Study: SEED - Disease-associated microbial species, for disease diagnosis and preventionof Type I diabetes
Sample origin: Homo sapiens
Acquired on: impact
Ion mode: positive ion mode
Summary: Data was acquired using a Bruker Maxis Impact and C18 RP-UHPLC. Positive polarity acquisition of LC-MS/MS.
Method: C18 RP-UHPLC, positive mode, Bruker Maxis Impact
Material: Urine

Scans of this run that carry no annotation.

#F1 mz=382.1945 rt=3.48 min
125.0988:11 149.0622:8 161.0664:10 163.0294:9 189.0445:9 195.1021:23 207.0589:11 211.0947:19 227.0605:18 233.0752:10 245.0720:39 248.1424:21 251.0848:15 263.0837:36 267.1233:11 277.0988:9 305.1618:13 347.1757:12 349.1883:14 357.6725:9 363.1823:8 365.1960:24 365.2485:14 379.1815:12 379.6871:38 380.1898:25 380.2514:10 382.1949:100

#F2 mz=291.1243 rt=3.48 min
108.0804:8 117.0695:6 120.0824:7 125.0977:7 132.0828:19 133.0665:6 134.0963:14 135.0831:8 137.0474:10 150.0919:6 152.1079:19 160.0773:22 170.1205:82 171.0339:10 171.1201:10 178.0883:60 179.0908:6 183.1167:11 189.0472:12 207.0572:7 209.0525:11 227.0604:23 245.0735:61 246.0764:12 263.0830:26 273.1633:6 289.1970:6 291.1242:100

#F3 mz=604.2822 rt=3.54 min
227.0626:8 245.0734:32 263.0842:69 264.0875:7 281.0956:4 415.1708:100 416.1740:20 417.1759:4 433.1813:5

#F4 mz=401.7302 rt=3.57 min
87.0453:31 99.0451:61 111.0463:38 149.0621:39 161.0663:55 167.0715:33 180.1047:37 181.0519:79 201.0925:42 217.0865:31 231.0939:48 233.0725:44 245.0703:67 247.0889:40 249.0980:39 251.0853:40 263.0853:100 267.2108:34 305.1575:33 347.1721:47 349.1954:39 379.1865:37 381.2424:35 391.2025:47 399.2037:80 399.2527:92 399.3146:87 400.2273:39

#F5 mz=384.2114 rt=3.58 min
89.0608:15 133.0880:12 144.0795:3 161.0677:4 163.0310:5 177.1145:10 181.0476:3 189.0465:3 193.0698:3 207.0573:6 218.1005:4 225.0694:3 231.0964:5 233.0723:6 240.1156:3 249.1088:4 251.0830:10 258.1401:27 259.1431:5 277.0990:6 321.1249:4 359.1908:4 359.6904:5 365.2012:3 381.2027:9 381.7047:26 382.2038:11 384.2124:100

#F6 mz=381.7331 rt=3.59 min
89.0604:66 133.0881:59 144.0803:12 161.0674:24 163.0289:15 174.0762:17 177.1152:35 181.0461:17 183.0817:13 189.0472:15 196.0889:26 205.0953:20 207.0577:42 218.1031:20 233.0715:35 240.1151:21 249.1162:14 251.0834:56 258.1400:100 259.1428:20 262.1310:17 277.1005:51 321.1261:24 359.1899:49 359.6928:19 365.2467:14 379.1829:23 379.2177:27

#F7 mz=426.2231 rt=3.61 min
89.0608:4 99.0453:4 133.0874:4 161.0637:3 180.1047:3 181.0501:3 207.0606:3 225.1494:6 233.0759:5 251.0833:4 259.1133:3 261.1354:4 277.1033:5 303.1747:4 305.1638:4 331.1786:4 347.1743:4 349.1890:4 375.2032:4 391.1984:8 393.2146:7 401.2015:3 419.2304:3 423.2133:21 423.7158:19 424.2173:13 424.2800:5 426.2230:100

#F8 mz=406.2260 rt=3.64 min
89.0616:12 133.0883:14 144.0789:3 163.0333:2 166.0920:2 174.0748:3 177.1157:8 180.1057:4 181.0446:2 196.0910:3 207.0585:5 218.1045:3 225.1495:11 233.0746:5 240.1181:3 251.0859:6 277.1010:7 321.1270:3 343.0892:3 381.2029:4 381.7063:3 387.0796:2 389.1992:2 403.2166:15 403.7204:24 404.2203:7 404.7214:2 406.2258:100

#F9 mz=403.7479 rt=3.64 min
89.0609:78 133.0882:100 144.0794:21 151.0417:21 161.0676:11 163.0304:16 166.0924:15 174.0745:14 177.1149:51 181.0427:12 189.0465:16 196.0896:18 207.0582:27 218.1038:27 221.1425:13 225.1505:19 233.0755:39 240.1163:24 251.0845:44 262.1314:19 277.1008:46 293.1491:11 321.1264:18 359.1907:11 365.1533:11 381.2029:35 381.7070:15 387.0833:14

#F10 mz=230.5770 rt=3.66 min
77.0402:10 95.0510:13 105.0361:99 106.0393:10 117.0037:5 149.0628:46 150.0664:7 160.9947:23 163.0312:9 179.0055:47 180.0091:4 181.0415:4 197.0165:77 198.0203:8 215.0275:100 216.0308:10

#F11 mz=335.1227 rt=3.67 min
105.0357:89 106.0390:6 145.0201:10 149.0629:19 160.9947:13 163.0314:21 179.0056:26 181.0423:13 197.0165:42 207.0587:16 215.0275:55 216.0309:4 225.0696:9 230.0755:100 249.0490:8 267.0602:39 268.0636:4 285.0712:48 286.0747:5

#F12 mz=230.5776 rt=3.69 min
77.0408:10 95.0511:11 105.0362:100 106.0395:9 149.0633:44 150.0667:5 160.9952:20 163.0321:6 179.0061:38 197.0172:63 198.0201:5 215.0280:81 216.0320:7

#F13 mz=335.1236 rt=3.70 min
105.0359:84 106.0396:6 145.0207:10 149.0634:19 160.9951:12 163.0320:22 179.0060:25 181.0429:12 197.0171:42 207.0592:16 215.0281:53 216.0313:4 225.0703:9 230.0761:100 249.0499:8 267.0610:38 268.0640:4 285.0719:47 286.0751:5

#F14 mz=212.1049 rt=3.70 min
77.0406:8 95.0513:9 105.0362:100 106.0396:11 149.0633:50 150.0667:7

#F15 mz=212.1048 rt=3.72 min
77.0406:7 95.0512:9 105.0361:100 106.0396:10 149.0632:47 150.0668:6

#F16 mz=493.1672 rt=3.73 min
105.0360:7 149.0638:4 151.0424:18 153.0584:8 179.0062:6 181.0536:100 182.0567:10 185.0859:16 197.0169:13 215.0281:20 224.0574:9 233.0840:7 249.0504:7 267.0606:26 268.0644:4 281.0755:5 281.1427:10 283.1577:4 285.0720:39 286.0742:5 303.0373:6 309.0718:4 388.1199:16 403.1003:8

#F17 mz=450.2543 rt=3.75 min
89.0615:8 133.0880:10 144.0794:4 151.0424:3 166.0918:3 177.1155:6 180.1061:2 181.0540:2 196.0893:3 207.0602:3 215.0272:2 218.1042:2 221.1419:2 231.0969:2 233.0793:5 240.1160:2 251.0845:3 257.0770:2 262.1313:2 275.0859:2 277.1030:4 285.0715:2 425.2343:3 447.2465:30 447.7478:20 448.2469:7 448.7455:2 450.2539:100

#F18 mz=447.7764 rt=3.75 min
89.0610:70 105.0356:12 133.0886:100 134.0937:13 144.0809:33 149.0613:26 151.0414:22 166.0914:21 177.1159:58 181.0534:16 207.0585:20 218.1038:12 221.1440:13 231.0931:14 233.0822:96 234.0861:55 235.0894:64 240.1172:25 251.0853:35 262.1339:15 277.1004:20 301.1001:12 303.1231:13 321.1293:12 425.2327:33 425.7335:16 445.2073:12 445.2548:14

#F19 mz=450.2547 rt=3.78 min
89.0618:38 124.0804:19 133.0882:58 149.0625:18 150.0972:13 151.0406:15 166.0887:18 177.1165:19 180.1090:35 181.0529:28 231.1007:14 233.0852:65 237.1128:29 247.0935:16 257.0767:20 283.0937:15 289.1068:35 291.1225:13 301.1035:54 331.2091:13 433.2398:17 447.2122:22 447.2540:40 447.7512:21 448.2032:13 448.2455:35 448.3087:22 450.2570:100

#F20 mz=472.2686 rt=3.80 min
89.0615:8 133.0885:9 144.0797:5 166.0928:4 177.1159:6 180.1055:3 207.0581:2 218.1003:2 233.0816:8 251.0846:3 261.1143:6 265.1452:4 267.1266:2 277.1003:3 301.1007:3 327.1889:3 333.1350:2 344.1787:3 345.1876:10 346.1884:3 347.1739:2 447.1080:5 447.2495:2 469.2599:25 469.7622:14 470.2642:8 470.7593:2 472.2689:100

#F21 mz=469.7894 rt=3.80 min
89.0618:25 110.0734:9 133.0888:37 144.0797:12 156.0801:10 166.0921:10 177.1164:19 180.1065:9 233.0814:11 240.1183:6 251.0855:6 261.1143:17 267.1288:6 277.1007:7 285.1655:15 301.1067:7 343.1729:18 344.1806:100 345.1867:46 346.1916:9 347.1814:9 429.0983:8 447.1077:32 447.2437:6 448.1098:6 467.2448:23 467.2745:32 468.2650:24

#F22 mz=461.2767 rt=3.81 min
89.0614:18 125.0976:8 133.0887:26 151.0415:8 166.0909:11 177.1164:19 180.1050:18 181.0548:11 207.1162:22 217.0832:7 229.0571:16 233.0834:78 234.0882:11 245.0754:13 249.1516:20 251.1687:33 261.1125:9 263.0863:20 267.0896:8 287.1363:7 289.1065:13 301.0999:8 414.3101:45 415.3115:23 458.3009:100 459.2545:20 459.3049:54 461.2762:15

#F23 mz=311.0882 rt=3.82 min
92.0514:21 108.0465:39 127.0526:4 154.0645:11 155.0721:8 156.0149:42 156.0803:100 157.0828:6 173.0618:9 218.0275:8 230.0849:5 245.1093:12 311.0887:17

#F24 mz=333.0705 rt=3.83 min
105.0356:36 133.0680:11 137.0622:14 149.0625:100 150.0677:15 157.0696:10 179.0079:13 189.0489:12 191.0635:17 197.0164:18 209.0737:25 212.1069:9 215.0266:31 221.0747:9 229.0531:21 229.1386:34 235.0991:9 241.1052:10 243.1178:17 255.1127:9 257.1343:96 267.0604:11 285.0739:9 285.1299:30 317.1880:9 331.1556:15 331.2166:42 333.0702:91

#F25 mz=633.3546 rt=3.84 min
89.0621:5 133.0888:8 142.1622:3 177.1153:3 180.1050:3 288.1648:2 297.1062:2 304.2190:4 311.0890:4 321.1742:6 323.1535:9 323.1866:3 325.2083:2 333.0706:8 335.1914:4 343.1737:3 344.1821:5 349.1899:3 351.1865:2 437.2473:4 447.1092:3 481.2704:3 525.2997:2 550.3626:2 630.3486:28 630.8475:14 631.3502:9 633.3542:100

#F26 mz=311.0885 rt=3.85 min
92.0514:22 108.0465:38 154.0644:11 155.0721:8 156.0149:40 156.0804:100 157.0829:5 173.0621:8 218.0281:7 230.0854:5 245.1092:13 311.0888:18

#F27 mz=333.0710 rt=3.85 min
105.0369:26 105.0713:9 107.0886:13 123.0473:15 149.0627:100 177.0571:12 179.0068:12 181.0551:16 191.0638:16 197.0173:13 207.1166:11 209.0739:16 210.1195:17 212.1102:9 215.0276:28 229.0551:19 229.1392:19 243.1177:33 257.1339:95 258.1382:14 265.1441:9 285.1294:39 303.1399:9 315.0549:12 327.1450:18 331.1592:9 331.2156:19 333.0716:81

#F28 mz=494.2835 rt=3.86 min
89.0614:10 128.0739:10 133.0885:6 177.1156:8 180.1052:11 229.0544:6 233.0821:5 474.3696:100 475.3727:28 476.3736:5 491.2725:13 491.7712:6 492.2746:8 494.2844:89

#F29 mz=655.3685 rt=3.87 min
89.0619:4 133.0874:4 155.0739:1 177.1168:2 180.1049:2 229.0530:1 305.1623:2 311.0891:5 333.0705:2 335.1890:2 337.1125:2 338.1150:2 341.1589:1 349.1873:2 351.1841:1 351.2277:1 393.2167:2 437.2449:3 461.1837:3 481.2723:3 525.3002:1 569.3286:1 652.3614:24 652.8626:14 653.2499:1 653.3637:8 653.8583:2 655.3694:100

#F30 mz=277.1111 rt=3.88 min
91.0566:5 105.0357:10 134.0980:6 157.0699:6 160.1160:5 162.0946:6 175.0335:6 185.0717:6 189.0271:15 207.0373:34 208.0418:6 211.0777:12 225.0484:47 225.0959:6 226.0534:7 229.0645:13 231.0630:7 233.0511:5 234.9565:17 237.0966:7 251.0679:7 252.9698:6 259.0922:10 260.1596:6 260.2058:5 269.0776:8 275.1848:8 277.1114:100

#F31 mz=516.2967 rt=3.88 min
89.0620:5 133.0890:7 135.1190:1 137.1001:1 144.0802:4 166.0941:2 177.1160:3 180.1038:2 211.1755:1 221.1421:1 225.0502:1 233.0829:1 240.1194:1 251.0875:1 259.0927:1 263.1455:1 277.1071:3 290.2185:1 308.2268:1 313.1388:1 329.1323:1 331.1519:1 357.1874:1 513.2901:10 513.7897:7 514.2896:6 514.7837:1 516.2968:100

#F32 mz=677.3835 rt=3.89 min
89.0618:3 133.0898:3 177.1161:1 180.1071:1 261.1370:2 305.1645:2 333.0746:2 335.1915:2 337.1124:1 349.1908:2 351.1882:3 351.2220:3 365.1465:4 367.2186:3 393.2186:3 437.2457:3 481.2736:3 525.3020:2 674.3752:29 674.8773:19 675.2389:1 675.3770:10 675.8735:2 677.3837:100

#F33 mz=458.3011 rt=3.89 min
150.0948:5 154.1262:4 180.1069:20 201.1174:5 207.0386:9 225.0475:9 229.0546:6 233.0844:28 247.0959:5 249.1482:7 259.0910:7 261.1661:10 269.0761:6 277.1063:9 283.0545:5 330.1942:8 331.2052:9 377.1488:9 396.3028:5 414.3108:100 415.3134:28 416.3201:5 455.2359:7 455.2859:12 456.2931:12 458.3012:53

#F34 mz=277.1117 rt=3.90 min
91.0573:4 105.0370:7 107.0513:3 120.0846:3 146.1008:3 149.0255:3 150.0971:4 160.1149:5 177.1217:3 185.0803:3 189.0258:11 193.0466:5 207.0381:32 208.0409:4 209.0776:3 215.0288:4 225.0499:47 226.0532:7 229.0705:8 234.9571:13 251.0643:7 257.0689:3 258.1942:4 260.1584:9 263.2171:6 269.0775:8 275.1808:11 277.1120:100

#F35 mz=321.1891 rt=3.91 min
83.0874:14 108.0834:72 126.0942:35 134.1000:7 136.0787:83 137.0823:8 148.0793:8 150.0952:100 151.0982:10 166.0885:5 168.1062:77 169.1092:6 178.0908:42 194.0875:5 196.1017:30 225.0500:4 233.1716:11 251.0649:6 261.1663:7 269.0768:12 275.1827:9 319.1604:13

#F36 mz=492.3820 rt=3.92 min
126.0956:4 128.0733:12 175.0801:4 180.1050:12 184.0768:26 233.0840:16 259.0972:11 265.1513:6 267.1635:7 277.1086:13 279.1610:5 281.1801:11 283.1602:6 377.1483:9 474.3712:100 475.3735:40 489.2748:4 490.2693:4 490.3073:6

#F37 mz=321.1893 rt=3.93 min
83.0872:18 108.0832:83 109.0868:6 122.0990:6 123.0466:5 126.0943:36 134.1001:8 136.0791:74 137.0829:6 150.0956:100 151.0981:9 168.1065:65 169.1100:8 178.0909:34 179.0946:4 196.1020:23 233.1715:10 241.0817:5 259.0935:11 261.1666:7 275.1818:8 277.1013:8 307.2453:7 319.1595:8

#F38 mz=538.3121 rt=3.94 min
89.0626:8 124.0827:2 133.0889:12 144.0801:6 166.0932:4 168.1077:2 175.1001:2 177.1158:6 180.1062:14 181.0550:4 181.1103:2 219.1800:6 233.0826:4 237.1152:2 259.0955:3 277.1062:9 281.1787:4 323.1576:2 323.1911:2 329.1463:2 335.1543:2 337.1146:6 377.1503:3 535.3030:15 535.8058:8 536.3066:8 536.3561:4 538.3126:100

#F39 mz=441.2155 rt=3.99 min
117.0359:5 145.0323:33 177.0595:100 178.0631:12 233.0856:5 265.1626:8

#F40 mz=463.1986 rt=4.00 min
110.0734:6 125.0981:2 126.0954:2 145.0305:2 156.0818:9 177.0591:7 180.1067:4 233.0862:7 234.0898:2 237.1180:3 243.0996:2 248.1368:3 249.1542:4 250.1586:3 251.1348:2 261.1090:3 277.1042:2 277.1538:3 285.0729:2 422.3133:4 444.3206:5 448.1736:3 460.1925:3 460.3017:2 460.6933:2 461.2337:5 461.2840:8 463.1986:100

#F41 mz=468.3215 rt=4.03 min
95.0634:3 109.1037:3 110.0743:33 112.0885:3 124.0799:3 156.0816:39 157.0837:4 168.0714:4 180.1072:61 181.1103:4 233.0856:3 261.1163:4 303.1792:10 347.1714:11 422.3145:25 423.3149:7 424.3280:4 465.2589:6 465.2971:5 466.2640:4 466.2970:4 468.3212:100

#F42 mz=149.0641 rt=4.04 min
77.0407:28 95.0525:41 97.0096:4 103.0576:12 105.0379:100 106.0469:6 115.0574:6 117.0717:9 118.0804:7 128.0367:4 149.0628:11

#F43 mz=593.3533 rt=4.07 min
343.1765:61 344.1839:100 345.1874:23 468.2648:24 469.2714:22 470.2776:9 591.3386:5 593.3536:42

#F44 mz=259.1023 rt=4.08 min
95.0875:5 105.0341:5 105.0730:8 117.0715:6 121.1046:6 145.1052:15 146.1066:5 152.0667:11 153.0709:13 163.0817:10 165.0719:10 166.0802:20 167.0886:58 168.0936:100 169.0992:6 181.1270:4 191.1105:5 212.2086:5 215.0276:4 216.9473:4 230.1116:10 234.9574:14

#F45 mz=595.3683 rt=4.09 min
343.1767:29 344.1840:61 345.1914:60 346.1948:12 468.2652:12 469.2714:11 470.2808:100 471.2839:30 472.2867:4 593.3535:21 595.3692:77

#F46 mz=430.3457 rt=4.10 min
100.0782:2 128.0744:17 129.0766:1 140.1112:2 147.1208:1 156.1065:2 161.1378:3 233.0854:1 255.2194:2 273.2296:3 274.2350:1 326.1671:1 383.1375:1 387.0880:1 401.1516:2 412.3406:1 428.3426:1 430.3463:100

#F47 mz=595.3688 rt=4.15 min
166.0915:4 344.1832:5 345.1921:63 346.1953:14 470.2805:100 471.2837:31 472.2856:4 595.3688:64

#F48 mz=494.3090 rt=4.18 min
396.3387:54 397.3420:18 414.3500:100 415.3534:33 494.3093:19

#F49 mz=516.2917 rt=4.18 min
180.1081:1 345.1711:1 396.3383:23 397.3414:7 513.3626:1 516.2919:100

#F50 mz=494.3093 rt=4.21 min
396.3388:55 397.3422:18 414.3502:100 415.3534:32 416.3571:4 494.3094:17

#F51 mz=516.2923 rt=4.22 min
99.0467:2 125.0996:2 155.1115:2 180.1075:11 215.1338:3 229.0827:2 233.0840:3 247.0920:4 259.1201:2 265.1072:2 289.1053:2 301.1604:2 305.1094:3 307.1602:3 343.1587:2 345.1733:4 389.1314:18 390.1321:4 396.3391:30 397.3419:8 489.2473:3 498.2519:4 513.2380:2 513.3222:4 513.3654:5 514.2261:2 514.3236:6 516.2923:100
